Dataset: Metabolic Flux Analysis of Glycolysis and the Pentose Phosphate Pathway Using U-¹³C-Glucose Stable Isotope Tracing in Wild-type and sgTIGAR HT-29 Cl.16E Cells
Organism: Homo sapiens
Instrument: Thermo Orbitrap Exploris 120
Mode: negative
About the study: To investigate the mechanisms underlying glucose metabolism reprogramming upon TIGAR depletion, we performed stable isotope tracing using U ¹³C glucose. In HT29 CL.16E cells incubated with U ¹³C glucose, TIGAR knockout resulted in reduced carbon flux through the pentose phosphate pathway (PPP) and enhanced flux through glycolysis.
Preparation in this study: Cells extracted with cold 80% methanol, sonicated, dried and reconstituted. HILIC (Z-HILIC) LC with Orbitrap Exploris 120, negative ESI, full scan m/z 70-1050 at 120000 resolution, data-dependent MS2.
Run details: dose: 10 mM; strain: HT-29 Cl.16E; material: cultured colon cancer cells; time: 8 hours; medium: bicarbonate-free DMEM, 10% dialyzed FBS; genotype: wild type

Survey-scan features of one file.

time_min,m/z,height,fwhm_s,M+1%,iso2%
0.49,236.105,1.4e6,2,14,-
0.49,221.155,8.0e5,2,18,-
0.49,762.585,4.2e5,6,-,-
0.49,733.550,3.5e5,6,48,-
0.49,169.123,3.4e5,2,-,-
0.49,309.170,2.4e5,4,-,-
0.49,581.329,2.0e5,5,-,-
0.49,273.127,9.1e5,4,32,-
0.49,201.025,2.4e5,3,-,-
0.49,378.153,1.9e5,2,-,-
0.49,239.126,8.0e5,2,17,-
0.49,258.008,3.0e5,1,-,-
0.49,225.008,2.6e5,2,-,-
0.49,98.949,2.4e5,1,-,-
0.50,580.326,7.2e5,5,-,-
0.50,582.342,2.9e5,6,40,-
0.50,99.009,2.0e5,3,-,-
0.50,281.118,1.8e5,2,-,-
0.50,414.213,5.6e5,4,-,-
0.50,213.150,3.5e5,2,-,-
0.50,315.254,2.6e5,5,26,-
0.52,172.040,4.7e5,1,-,-
0.52,159.056,2.0e5,1,-,-
0.52,507.292,4.0e5,4,19,-
0.52,285.207,2.1e5,3,-,-
0.52,225.111,1.9e5,2,-,-
0.53,269.139,8.3e5,2,16,-
0.53,289.166,3.7e5,2,-,-
0.53,203.002,2.6e5,1,-,-
0.53,270.207,2.5e5,2,-,-
0.53,244.138,2.4e5,2,-,-
0.53,72.993,2.2e5,4,-,-
0.53,556.286,2.0e5,4,-,-
0.53,552.273,1.4e6,4,34,-
0.53,273.134,2.8e5,2,-,-
0.53,226.018,2.6e5,1,-,-
0.53,530.290,2.4e5,4,-,-
0.53,153.869,2.2e5,5,-,-
0.54,506.289,1.4e6,4,-,-
0.54,329.233,1.2e6,2,20,-
0.54,786.529,1.2e6,3,55,-
0.54,129.056,9.4e5,2,-,-
0.54,134.895,6.3e5,5,-,-
0.54,885.551,3.4e5,3,65,-
0.54,883.534,3.1e5,3,71,-
0.54,201.113,2.9e5,2,-,-
0.54,515.309,2.4e5,2,-,-
0.54,125.097,2.2e5,1,-,-
0.54,300.088,2.2e5,1,-,-
0.54,909.550,1.8e5,4,59,-
0.54,526.258,1.8e6,3,28,-
0.54,835.535,1.2e6,2,49,21
0.54,758.498,1.0e6,2,57,-
0.54,760.514,9.9e5,2,46,-
0.54,297.134,6.5e5,2,-,-
0.54,492.346,6.3e5,4,29,-
0.54,626.346,6.2e5,3,31,-
0.54,833.519,5.3e5,2,54,-
0.54,538.351,5.2e5,3,29,-
0.54,863.567,3.1e5,2,-,-
0.54,662.365,3.0e5,2,-,-
0.54,583.336,2.8e5,2,30,-
0.54,215.165,2.3e5,2,-,-
0.54,857.519,2.1e5,2,56,-
0.54,784.514,2.1e5,3,49,-
0.54,136.892,2.1e5,5,-,-
0.54,887.566,2.0e5,3,60,-
0.54,859.535,2.0e5,2,68,-
0.54,582.379,1.9e6,2,21,6
0.54,464.315,1.2e6,2,24,-
0.54,478.258,9.8e5,2,29,-
0.54,557.357,8.2e5,2,26,-
0.54,807.503,7.7e5,2,46,21
0.54,506.325,7.5e5,2,22,-
0.54,602.346,6.9e5,2,27,-
0.54,628.362,5.5e5,2,40,-
0.54,732.482,5.5e5,2,61,21
0.54,583.371,5.4e5,2,20,-
0.54,566.383,4.9e5,4,52,-
0.54,861.551,4.7e5,2,52,-
0.54,568.362,4.4e5,2,-,-
0.54,578.346,4.4e5,2,29,-
0.54,557.321,3.9e5,2,-,-
0.54,509.288,3.6e5,3,-,-
0.54,604.362,3.6e5,2,37,-
0.54,569.397,3.5e5,1,53,-
0.54,335.148,3.4e5,1,-,-
0.54,563.347,3.3e5,2,-,-
0.54,568.398,3.3e5,2,-,-
0.54,566.346,3.1e5,2,28,-
0.54,864.561,3.0e5,2,37,-
0.54,881.518,2.8e5,3,49,-
0.54,504.273,2.6e5,3,-,-
0.54,838.542,2.4e5,2,46,-
0.54,600.331,2.1e5,2,-,-
0.55,480.310,1.4e6,2,26,8
0.55,526.294,1.0e6,1,21,-
0.55,365.118,1.0e6,1,-,-
0.55,514.325,9.6e5,1,-,-
0.55,303.064,8.4e5,1,-,-
0.55,699.417,8.1e5,2,33,12
0.55,526.315,7.6e5,2,22,-
0.55,540.367,7.5e5,2,29,-
0.55,401.088,6.4e5,1,-,-
0.55,444.187,6.1e5,1,-,-
0.55,502.294,5.3e5,2,-,-
0.55,277.018,5.1e5,1,-,-
0.55,713.397,5.1e5,2,53,-
0.55,450.207,4.6e5,1,-,-
0.55,462.299,4.2e5,2,30,-
0.55,345.228,4.2e5,1,-,-
0.55,450.299,4.2e5,1,-,-
0.55,527.287,4.0e5,1,-,-
0.55,287.140,3.9e5,1,-,-
0.55,476.278,3.9e5,2,28,-
0.55,408.224,3.9e5,1,-,-
0.55,537.331,3.6e5,2,31,-
0.55,177.092,3.5e5,1,-,-
0.55,249.032,3.1e5,1,-,-
0.55,636.350,3.0e5,2,26,-
0.55,435.252,2.9e5,2,-,-
0.55,185.118,2.8e5,1,-,-
0.55,513.202,2.8e5,1,-,-
0.55,571.404,2.8e5,2,-,-
0.55,129.092,2.7e5,1,-,-
0.55,711.381,2.7e5,2,-,-
0.55,305.061,2.6e5,1,-,-
0.55,540.331,2.5e5,2,-,-
0.55,483.169,2.5e5,1,-,-
0.55,163.061,2.5e5,2,-,-
0.55,702.392,2.4e5,1,31,-
0.55,439.293,2.2e5,1,-,-
0.55,123.902,2.1e5,2,-,-
0.55,529.304,2.1e5,1,-,-
0.55,287.223,2.0e5,2,-,-
0.55,406.208,1.8e5,2,-,-
0.55,705.437,1.8e5,2,-,-
0.55,543.377,1.8e5,2,-,-
0.55,329.191,1.9e6,1,17,-
0.55,498.289,1.1e6,2,30,-
0.55,450.263,1.1e6,2,20,-
0.55,285.126,1.0e6,1,-,-
0.55,387.212,9.5e5,1,-,-
0.55,296.082,9.0e5,1,-,-
0.55,301.099,7.4e5,1,-,-
0.55,452.278,7.2e5,2,23,-
0.55,221.082,5.7e5,1,-,-
0.55,135.051,5.5e5,1,-,-
0.55,270.117,4.7e5,1,-,-
0.55,639.396,4.6e5,2,35,-
0.55,302.102,4.3e5,1,-,-
0.55,343.212,3.6e5,2,26,-
0.55,653.376,2.7e5,2,-,-
0.55,225.161,2.7e5,1,-,-
0.55,171.103,2.4e5,2,-,-
0.55,777.450,2.3e5,2,56,-
0.55,466.170,2.1e5,1,-,-
0.55,136.054,2.1e5,1,-,-
0.55,503.288,2.0e5,1,-,-
0.55,149.061,2.0e5,2,-,-
0.55,301.202,1.8e5,1,-,-
0.56,433.017,3.4e5,2,-,-
0.56,751.434,2.4e5,2,48,-
0.56,232.975,2.1e5,7,-,-
0.56,396.087,1.8e5,1,-,-
0.56,415.095,1.5e6,2,20,-
0.56,667.190,6.1e5,1,37,-
0.56,355.073,2.6e5,2,-,-
0.56,389.027,2.3e5,2,-,-
0.56,689.172,2.2e5,1,-,-
0.56,158.061,1.8e5,2,-,-
0.57,188.039,1.3e6,2,7,-
0.57,391.050,2.6e5,1,-,-
0.58,112.986,7.3e5,4,-,-
0.59,168.989,5.0e5,1,-,-
0.59,188.986,3.6e5,2,-,-
0.72,143.991,2.7e5,10,-,-
0.72,119.947,2.7e5,13,-,-
0.75,141.017,1.7e6,7,-,-
0.78,192.049,6.7e5,7,12,5
0.78,143.991,2.7e5,4,-,-
0.79,115.076,1.9e5,7,-,-
0.80,74.007,1.8e5,6,-,-
0.82,112.052,3.7e5,27,-,-
0.82,182.046,4.3e5,4,8,-
0.83,371.059,4.0e5,14,22,-
0.83,111.020,3.0e5,4,8,-
0.83,143.991,2.8e5,2,-,-
0.85,134.895,2.6e5,1,-,-
0.86,142.087,2.4e5,3,-,-
0.86,211.059,4.6e5,9,-,-
0.86,232.859,1.8e5,1,-,-
0.88,214.033,7.5e5,8,-,-
0.88,142.087,2.9e5,1,-,-
0.88,281.101,2.9e5,5,-,-
0.89,119.947,3.4e5,2,-,-
0.89,149.061,2.3e5,8,13,-
0.90,165.078,2.8e5,6,-,-
0.91,143.991,2.5e5,2,-,-
0.92,119.947,3.3e5,2,-,-
